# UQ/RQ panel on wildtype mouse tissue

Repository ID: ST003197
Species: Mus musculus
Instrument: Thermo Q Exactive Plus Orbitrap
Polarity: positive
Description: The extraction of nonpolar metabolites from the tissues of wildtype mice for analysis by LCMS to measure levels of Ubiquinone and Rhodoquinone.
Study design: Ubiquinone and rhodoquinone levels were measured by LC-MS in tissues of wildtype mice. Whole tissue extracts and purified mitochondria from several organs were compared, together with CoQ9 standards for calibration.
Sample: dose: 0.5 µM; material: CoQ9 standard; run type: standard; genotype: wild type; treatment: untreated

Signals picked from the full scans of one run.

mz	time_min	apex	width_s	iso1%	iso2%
872.768	5.74	4.1e4	26	-	-
923.748	5.94	9.4e4	11	-	-
610.604	5.94	5.2e4	30	-	-
621.434	5.94	4.3e4	24	-	-
923.762	6.03	1.2e5	17	-	-
925.694	6.03	6.6e4	11	66	-
924.751	6.03	5.8e4	7	-	-
929.679	6.03	5.1e4	7	43	-
899.733	6.03	5.1e4	7	-	-
785.576	6.03	4.8e4	50	-	-
813.608	6.03	4.1e4	54	-	-
811.574	6.03	4.0e4	24	-	-
729.422	6.03	3.9e4	34	-	-
729.409	6.04	3.8e4	10	-	-
758.223	6.05	9.8e5	7	73	62
779.153	6.05	1.8e5	7	73	71
879.624	6.11	4.3e4	4	-	-
640.589	6.15	1.6e5	34	43	-
924.769	6.16	6.2e4	21	-	-
839.669	6.16	4.2e4	9	76	-
925.710	6.17	6.6e4	6	-	-
929.678	6.17	4.8e4	10	-	-
863.640	6.17	4.7e4	10	58	-
872.762	6.17	4.2e4	42	42	-
610.580	6.24	1.1e5	38	42	-
887.694	6.24	5.8e4	62	-	-
923.747	6.25	1.1e5	15	-	-
871.737	6.25	6.8e4	187	-	-
621.432	6.25	4.0e4	4	-	-
855.637	6.30	3.9e4	26	-	-
863.648	6.31	4.7e4	57	-	-
673.486	6.31	4.0e4	22	50	-
929.665	6.32	4.4e4	4	65	-
947.690	6.32	3.9e4	17	-	-
899.731	6.33	4.9e4	13	-	-
925.697	6.34	6.9e4	13	-	-
703.414	6.34	4.7e4	8	-	-
787.588	6.34	3.9e4	96	-	-
941.724	6.36	5.5e4	88	-	-
945.723	6.36	4.0e4	32	63	-
899.751	6.37	4.0e4	6	-	-
621.435	6.41	4.0e4	55	-	-
703.416	6.45	4.3e4	7	-	-
924.747	6.46	6.3e4	12	-	-
941.730	6.46	5.8e4	10	-	-
927.694	6.56	4.2e4	7	-	-
923.761	6.58	1.2e5	43	47	-
841.689	6.58	6.2e4	29	-	-
899.748	6.58	3.9e4	6	-	-
668.621	6.64	2.8e5	33	45	12
925.708	6.64	5.7e4	20	-	-
949.684	6.64	4.9e4	22	-	-
703.403	6.64	3.8e4	10	-	-
638.608	6.67	2.0e5	27	-	-
639.612	6.70	9.6e4	26	-	-
664.625	6.71	5.7e4	26	-	-
682.636	6.71	4.2e4	17	-	-
929.681	6.71	4.2e4	7	-	-
926.709	6.74	3.8e4	3	-	-
696.652	6.77	2.9e5	18	46	12
949.695	6.83	3.9e4	12	-	-
879.630	6.86	1.2e5	26	60	-
666.641	6.91	1.5e5	23	46	-
925.696	6.99	6.8e4	31	56	-
832.242	7.00	6.5e5	9	78	69
895.730	7.00	3.4e5	271	57	-
835.241	7.00	2.4e5	9	56	24
921.745	7.01	2.4e5	266	-	-
891.696	7.01	2.1e5	208	-	-
853.171	7.01	1.4e5	7	82	73
908.684	7.01	1.2e5	98	-	-
905.657	7.01	1.0e5	167	-	-
870.724	7.01	9.4e4	267	-	-
924.764	7.01	6.2e4	31	-	-
941.724	7.01	5.9e4	77	52	-
949.687	7.01	5.5e4	15	56	-
610.592	7.01	5.3e4	89	49	-
932.681	7.01	5.2e4	132	-	-
929.671	7.01	5.0e4	45	57	-
799.576	7.01	4.6e4	63	-	-
811.579	7.01	4.2e4	15	-	-
953.717	7.01	4.2e4	14	61	-
839.666	7.01	3.9e4	32	85	-
787.585	7.01	3.9e4	22	-	-
887.694	7.02	6.6e4	74	-	-
813.608	7.02	4.3e4	13	-	-
947.705	7.02	4.2e4	12	56	-
945.722	7.02	4.1e4	42	50	-
801.598	7.02	4.1e4	54	60	49
785.573	7.02	4.0e4	49	-	-
899.725	7.13	4.2e4	4	-	-
855.641	7.14	4.3e4	55	-	-
610.588	7.35	4.0e4	5	-	-
926.706	7.36	3.8e4	14	-	-
879.650	7.39	5.3e4	16	-	-
811.579	7.42	4.3e4	17	-	-
855.642	7.42	4.2e4	23	64	-
839.660	7.42	4.2e4	9	-	-
947.692	7.42	4.0e4	15	47	-
813.607	7.42	4.0e4	21	-	-
903.669	7.42	3.9e4	15	55	-
879.625	7.54	5.3e4	10	66	-
863.653	7.54	4.5e4	13	-	-
899.724	7.54	4.0e4	6	-	-
872.764	7.54	3.8e4	31	-	-
899.744	7.73	4.5e4	14	-	-
941.729	7.81	5.3e4	9	-	-
914.730	7.86	8.5e4	150	-	-
926.704	7.86	4.8e4	28	-	-
872.760	7.86	4.7e4	25	-	-
928.720	7.86	4.1e4	5	-	-
903.670	7.87	4.0e4	9	-	-
813.605	7.90	3.9e4	26	-	-
858.672	7.90	3.8e4	28	-	-
923.761	7.91	1.3e5	56	52	-
941.729	7.91	5.3e4	4	-	-
949.687	7.91	4.9e4	69	59	-
839.663	7.91	4.2e4	16	-	-
785.571	7.91	4.0e4	14	-	-
811.578	7.91	3.9e4	34	-	-
887.694	7.98	7.4e4	26	-	-
879.652	7.98	5.2e4	13	-	-
947.695	7.98	4.7e4	3	-	-
903.669	7.98	4.1e4	4	-	-
621.436	7.98	3.9e4	27	-	-
888.756	7.98	3.9e4	7	-	-
797.615	7.98	3.9e4	4	-	-
925.715	8.00	6.6e4	10	-	-
879.625	8.03	4.7e4	2	-	-
879.651	8.04	4.2e4	2	-	-
890.656	8.09	3.8e4	4	-	-
945.727	8.09	3.9e4	6	-	-
924.765	8.10	6.9e4	6	-	-
813.607	8.10	4.3e4	4	-	-
785.576	8.10	4.2e4	2	-	-
950.677	8.11	4.0e4	2	-	-
899.728	8.11	4.2e4	3	-	-
903.649	8.12	4.2e4	1	-	-
879.626	8.13	5.8e4	3	-	-
941.723	8.13	5.8e4	18	62	-
863.646	8.13	4.9e4	22	-	-
813.606	8.13	4.2e4	5	-	-
947.684	8.13	4.2e4	5	64	-
953.719	8.13	4.2e4	10	-	-
621.437	8.13	3.9e4	8	-	-
928.721	8.13	3.9e4	2	-	-
925.697	8.18	7.5e4	39	-	-
811.583	8.18	3.9e4	3	-	-
924.764	8.20	6.4e4	7	-	-
916.688	8.20	5.9e4	13	-	-
890.656	8.20	4.0e4	2	-	-
945.726	8.20	4.0e4	3	-	-
879.628	8.20	5.0e4	1	-	-
911.712	8.22	2.9e5	23	-	-
935.713	8.22	2.2e5	23	59	-
910.701	8.22	2.0e5	148	-	-
937.727	8.22	2.0e5	23	-	-
883.681	8.22	1.9e5	23	63	-
917.710	8.22	1.7e5	266	-	-
933.697	8.22	1.6e5	36	-	-
913.720	8.22	1.6e5	36	54	-
881.659	8.22	1.3e5	23	58	-
931.682	8.22	1.0e5	36	-	-
889.677	8.22	9.5e4	58	-	-
886.705	8.22	8.1e4	52	-	-
925.713	8.22	7.3e4	2	-	-
906.660	8.22	6.9e4	23	-	-
927.703	8.22	6.9e4	47	-	-
940.745	8.22	6.5e4	53	-	-
857.664	8.22	5.7e4	26	-	-
879.651	8.22	5.6e4	12	51	-
929.676	8.22	5.3e4	12	-	-
926.702	8.22	5.2e4	12	-	-
947.696	8.22	5.0e4	7	-	-
811.577	8.22	4.9e4	3	-	-
801.597	8.22	4.8e4	22	44	-
855.643	8.22	4.7e4	19	-	-
863.649	8.22	4.7e4	8	-	-
949.682	8.22	4.4e4	1	89	-
899.724	8.22	4.2e4	2	-	-
839.665	8.22	4.1e4	8	-	-
787.587	8.22	4.1e4	10	-	-
945.722	8.22	4.0e4	5	61	-
813.600	8.22	3.9e4	2	-	-
773.569	8.22	3.8e4	24	59	-
621.435	8.24	3.8e4	16	32	-
924.747	8.26	5.2e4	1	-	-
908.261	8.27	1.7e5	15	-	-
927.189	8.27	6.2e4	13	-	-
924.763	8.27	6.0e4	1	-	-
929.189	8.27	5.6e4	13	-	-
879.625	8.27	4.9e4	1	-	-
906.261	8.28	2.2e5	14	-	-
681.488	8.28	3.8e4	81	-	-
909.262	8.28	9.9e4	14	-	-
907.263	8.28	1.9e5	14	-	-
910.260	8.31	5.2e4	14	46	-
879.651	8.31	5.3e4	12	-	-
863.649	8.31	4.5e4	10	-	-
928.190	8.32	5.9e4	12	-	-
